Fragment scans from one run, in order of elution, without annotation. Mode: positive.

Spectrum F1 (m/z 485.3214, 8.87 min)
               m/z  RelativeIntensity
           93.0700                416
          109.1027                255
          141.1213                597
          191.0733                288
          225.2384                295
          236.2359                449
          237.2426                375
          241.1815                536
          252.1337                342
          263.2300                416
          264.2599                282
          265.2667                476
          281.2006                516
          282.1473                382
          283.1251                295
          297.1495                382
          299.2502                396
          351.1642                282
          352.1780                322
          371.3144                335
          434.4177                536
          442.3027                389
          446.4253                248
          464.4605                999
          483.2700                275
          483.3088                335
          483.4024                617
          483.4502                402

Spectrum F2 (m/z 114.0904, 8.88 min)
               m/z  RelativeIntensity
          113.0750                330
          114.0522                354
          114.0920                999

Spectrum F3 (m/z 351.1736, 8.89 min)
               m/z  RelativeIntensity
          111.1175                409
          119.1365                 94
          123.0343                377
          137.0523                409
          151.1202                173
          181.0755                535
          185.1591                495
          207.0894                401
          217.1565                440
          235.2035                535
          289.1800                551
          290.1086                472
          291.1830                338
          291.2074                448
          307.1765                432
          312.3193                401
          335.2736                558
          349.1599                252
          349.2032                999
          349.2552                354
          349.3135                181

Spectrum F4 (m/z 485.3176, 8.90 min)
               m/z  RelativeIntensity
           85.0978                152
           89.0589                148
          109.0624                191
          112.0857                142
          163.0729                111
          173.0827                 90
          187.1052                 95
          193.1142                140
          228.1967                 82
          236.2411                 93
          237.1137                187
          240.2387                 99
          249.1185                 86
          251.1333                115
          255.2490                134
          270.2415                101
          282.2752                 90
          327.2166                214
          331.2991                103
          353.2003                109
          413.1622                 90
          418.1634                101
          465.4533                156
          482.3658                169
          482.3976                101
          483.2502                144
          483.3327                 88
          483.4002                999

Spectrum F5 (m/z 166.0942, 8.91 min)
               m/z  RelativeIntensity
          107.0626                115
          107.0890                199
          124.0876                295
          125.0830                117
          166.0957                999

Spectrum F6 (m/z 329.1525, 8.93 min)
               m/z  RelativeIntensity
          123.0372                867
          165.0368                602
          167.1354                446
          197.0699                614
          200.0966                999
          205.1215                530
          208.1335                530
          212.1695                638
          235.1755                289
          235.8862                759
          237.1093                446
          248.1757                217
          283.1384                506
          289.1745                421
          307.2199                578
          311.2411                578
          311.3002                494
          327.1416                205
          327.2320                397

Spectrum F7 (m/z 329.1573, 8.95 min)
               m/z  RelativeIntensity
           83.0523                289
           99.0464                262
          143.1559                 68
          149.0970                251
          157.1254                251
          161.1014                175
          181.0839                 68
          198.1010                140
          199.1749                133
          207.1011                205
          211.1659                144
          213.1140                148
          225.0736                213
          225.1552                 84
          231.0271                160
          247.0598                186
          255.1215                175
          270.2434                281
          271.1081                167
          283.1276                129
          292.1985                 99
          295.1406                194
          313.1870                243
          329.1548                999

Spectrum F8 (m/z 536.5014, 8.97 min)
               m/z  RelativeIntensity
           77.0608                213
           93.0721                227
          109.0632                185
          161.1306                196
          169.0853                165
          175.1423                241
          183.2197                185
          237.1503                179
          254.2472                255
          258.1333                162
          262.2553                174
          263.2283                218
          269.2193                185
          277.1289                179
          280.2615                999
          282.2768                759
          283.2807                271
          293.7218                190
          298.2787                490
          299.3032                286
          319.1676                185
          408.2040                190
          417.2437                213
          475.2970                202
          502.4454                238
          518.4755                229
          518.5031                258
          519.4420                179

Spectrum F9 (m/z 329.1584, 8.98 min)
               m/z  RelativeIntensity
          137.0666                182
          197.0826                127
          237.2178                111
          239.0988                127
          255.1119                150
          270.2827                 79
          309.1948                142
          327.1638                124
          327.2549                198
          327.2809                161
          329.1537                999

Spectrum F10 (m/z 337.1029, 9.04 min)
               m/z  RelativeIntensity
           95.0988                485
           97.1080                698
          134.1009                407
          155.0371                155
          165.0268                427
          165.0962                708
          183.1557                398
          196.1159                514
          212.1957                437
          233.1931                485
          261.1719                659
          263.2473                330
          275.1934                407
          279.0986                398
          281.1605                427
          303.2916                388
          320.3775                427
          321.3351                446
          332.9585                281
          335.1471                659
          335.1754                369
          335.2232                999

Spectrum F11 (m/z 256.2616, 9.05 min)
               m/z  RelativeIntensity
          110.1067                999
          163.1584                592
          237.1337                145
          247.2146                658

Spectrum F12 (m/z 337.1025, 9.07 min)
               m/z  RelativeIntensity
          111.0725                609
          125.1306                569
          169.1056                399
          181.0779                520
          279.1274                350
          279.1397                449
          321.3134                999
          335.1799                320
          335.2202                190

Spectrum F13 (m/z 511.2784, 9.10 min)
               m/z  RelativeIntensity
           95.0863                190
           97.0586                155
          142.9439                999
          157.0793                129
          159.1358                142
          188.0892                144
          203.1306                109
          211.2516                124
          217.1779                 91
          219.1570                106
          226.2246                177
          237.1735                106
          281.2242                124
          302.2700                111
          316.7926                100
          324.1593                 89
          353.3075                153
          358.9914                111
          361.2947                111
          397.2374                131
          423.3096                 91
          429.3329                133
          431.4141                113
          435.0331                117
          469.3261                120
          509.2458                137
          509.3467                 95
          509.4389                142

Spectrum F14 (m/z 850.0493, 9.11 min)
               m/z  RelativeIntensity
          563.9715                 42
          675.9839                 87
          808.0038                999
          809.0021                176
          850.0546                449

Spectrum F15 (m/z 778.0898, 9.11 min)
               m/z  RelativeIntensity
           87.0441                192
          109.0715                 73
          133.0773                 68
          175.1303                111
          195.1044                 85
          203.1289                161
          227.1601                 78
          261.1837                100
          296.2699                 73
          317.9309                155
          347.9807                 81
          349.2674                 96
          360.0278                 88
          368.0021                 86
          429.9459                 78
          439.9904                 77
          449.9661                 83
          533.3412                 70
          561.9686                126
          581.4083                 87
          693.9829                999
          694.9960                260
          695.0400                 77
          736.0600                149
          737.0392                 92
          738.5159                 72
          776.5775                 74
          778.0881                376

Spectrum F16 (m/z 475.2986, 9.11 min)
               m/z  RelativeIntensity
          109.1027                108
          156.1083                102
          159.1148                114
          183.1341                106
          190.0787                148
          207.1380                102
          215.1802                 95
          227.2173                150
          251.0490                999
          252.0488                205
          290.2101                 81
          307.0980                300
          311.2560                102
          317.1565                 95
          363.1772                887
          364.1652                 93
          396.3853                 81
          413.3889                 87
          419.2274                475
          420.2361                100
          421.2280                 81
          434.0000                 81
          472.3085                102
          473.2711                179
          473.3113                221
          473.3503                118
          473.3866                 95
          475.3014                503

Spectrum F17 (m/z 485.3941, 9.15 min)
               m/z  RelativeIntensity
           86.0982                 85
           91.0512                 91
           95.0865                105
          111.0660                 93
          113.1340                121
          115.9719                 47
          121.0927                 75
          152.0378                 75
          175.1174                111
          183.1216                 67
          189.1588                116
          189.1749                 97
          199.1236                 94
          213.1921                 82
          223.0968                 89
          237.1038                100
          253.1622                212
          254.2002                 63
          257.0431                 64
          271.1733                999
          272.1885                113
          273.1808                113
          273.2080                 71
          274.1854                 50
          281.2751                 75
          333.3093                 99
          483.1638                 66
          483.3243                 75

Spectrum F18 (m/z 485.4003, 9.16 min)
               m/z  RelativeIntensity
          109.0692                139
          113.0561                139
          117.0875                222
          124.0852                208
          132.0891                136
          144.0720                179
          161.0950                153
          175.1356                201
          183.2121                136
          189.1659                117
          191.1780                 91
          203.1198                127
          215.1201                139
          239.0616                124
          253.1645                134
          254.1694                141
          255.1656                110
          271.1771                999
          272.1799                194
          282.2812                146
          289.1839                296
          309.1626                124
          403.3722                175
          447.4002                 98
          449.4114                112
          465.3950                 84
          469.3932                 79
          485.3943                569

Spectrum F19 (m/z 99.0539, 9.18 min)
               m/z  RelativeIntensity
           98.0718                299
           99.0542                999

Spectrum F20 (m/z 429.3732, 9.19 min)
               m/z  RelativeIntensity
          111.0813                151
          123.0827                145
          124.0849                299
          165.0727                127
          171.1008                196
          178.0965                130
          179.1700                 57
          191.1004                 94
          211.1357                130
          214.1230                139
          220.1807                175
          221.2574                 54
          233.1479                175
          282.1786                106
          299.2585                 97
          303.2221                106
          344.3123                133
          369.3107                118
          373.3070                130
          376.2839                130
          410.3926                130
          412.2814                112
          427.1861                112
          427.2243                 72
          427.2866                124
          427.3239                100
          429.3668                999

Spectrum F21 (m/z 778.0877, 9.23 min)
               m/z  RelativeIntensity
          101.0648                108
          103.0743                 61
          115.0773                 69
          117.0900                 72
          135.1181                 57
          158.1283                 77
          163.1029                 71
          215.1634                 59
          262.1962                 70
          288.0027                 61
          300.0715                 86
          309.2818                 71
          317.9322                108
          329.2556                 52
          335.9501                 55
          389.9203                 50
          429.9393                 75
          449.9604                 81
          467.9586                 65
          541.9934                 94
          561.9762                148
          693.9946                999
          694.9891                221
          695.0549                 74
          696.0024                 88
          736.0522                338
          737.0671                 50
          778.0781                400

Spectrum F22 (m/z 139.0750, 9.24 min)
               m/z  RelativeIntensity
          138.0982                226
          139.0768                999
          139.1115                733

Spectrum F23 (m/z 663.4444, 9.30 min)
               m/z  RelativeIntensity
          101.0675                 49
          131.1035                 46
          157.1255                 43
          175.1335                 52
          233.1705                 56
          241.2166                 45
          251.0418                113
          307.1097                 59
          327.0799                472
          328.0849                104
          383.1452                509
          383.2164                 41
          384.1419                122
          439.2063                613
          440.2124                183
          495.2672                999
          496.2702                468
          497.2664                 44
          551.3271                679
          552.3427                258
          553.3320                 65
          607.3890                734
          608.4006                241
          609.3860                 55
          609.4313                 49
          645.5755                 50
          660.6115                 48
          661.4918                 62

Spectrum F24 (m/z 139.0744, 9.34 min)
               m/z  RelativeIntensity
           96.0825                999

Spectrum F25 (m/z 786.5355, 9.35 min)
               m/z  RelativeIntensity
          123.0936                 42
          124.0860                999
          125.0862                 43
          185.1331                 46
          203.1276                 47
          271.1686                 49
          285.2825                 66
          295.1837                 46
          315.2111                 58
          321.2892                 46
          327.0778                206
          383.1510                 80
          384.1339                 57
          439.2079                132
          495.2603                240
          551.3227                150
          552.3242                155
          607.3903                239
          608.3900                109
          663.4539                657
          664.4509                270
          665.4595                 49
          783.6626                 52
          786.5389                200

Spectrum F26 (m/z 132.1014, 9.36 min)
               m/z  RelativeIntensity
          114.0602                830
          121.9613                999

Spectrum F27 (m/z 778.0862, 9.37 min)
               m/z  RelativeIntensity
           87.0458                 41
          114.0891                 61
          117.0897                 66
          175.1292                 66
          175.9923                 45
          203.1642                 46
          221.1578                 43
          233.1747                 85
          255.9529                 45
          289.2057                 43
          291.2118                 66
          297.9373                 62
          317.9471                 85
          357.9415                 56
          429.9554                 83
          469.9778                 66
          523.3942                 49
          561.9755                 79
          580.0300                 44
          607.3993                 41
          621.4569                 54
          663.4704                 94
          693.9940                999
          694.9901                160
          736.0659                258
          737.0329                104
          775.5757                 52
          778.0779                384

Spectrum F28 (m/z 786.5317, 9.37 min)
               m/z  RelativeIntensity
           95.0814                 59
          123.0884                 46
          124.0860                999
          125.0829                100
          165.1259                 59
          172.1713                 59
          173.1493                 56
          177.1120                 46
          215.1638                 41
          227.1949                 65
          238.0811                 59
          251.1953                 44
          257.1977                 52
          327.0785                 54
          371.1685                 46
          383.1462                231
          427.1917                 55
          439.2155                116
          495.2601                112
          496.2714                147
          551.3265                137
          552.3298                118
          607.3807                185
          608.3902                 75
          663.4509                614
          664.4532                333
          665.4527                114
          786.5422                114

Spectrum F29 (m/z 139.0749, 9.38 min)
               m/z  RelativeIntensity
           99.7450                 46
          119.2000                 63
          139.0718                999

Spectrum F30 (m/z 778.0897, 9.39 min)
               m/z  RelativeIntensity
          101.0939                 87
          117.0933                 89
          118.0913                 92
          121.1060                 65
          157.1233                 91
          175.1350                177
          223.0198                 76
          223.9382                 71
          225.9301                 70
          227.2161                 85
          233.1730                 83
          243.9499                102
          253.0992                 77
          261.1534                 69
          275.9295                 67
          297.9435                132
          318.9232                 75
          429.9260                 99
          432.9271                 97
          449.9532                 70
          449.9837                101
          551.3480                 75
          561.9619                145
          663.4450                132
          693.9911                999
          694.9939                225
          736.0319                332
          737.0472                131

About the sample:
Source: Homo sapiens
Instrument: maXis
Preparation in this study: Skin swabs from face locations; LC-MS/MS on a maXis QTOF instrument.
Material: facial skin swab
Time: end of washout, week 4
Treatment: no cleanser (washout, water only)
Title: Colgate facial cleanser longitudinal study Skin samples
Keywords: Facial cleanser, skin, temporal
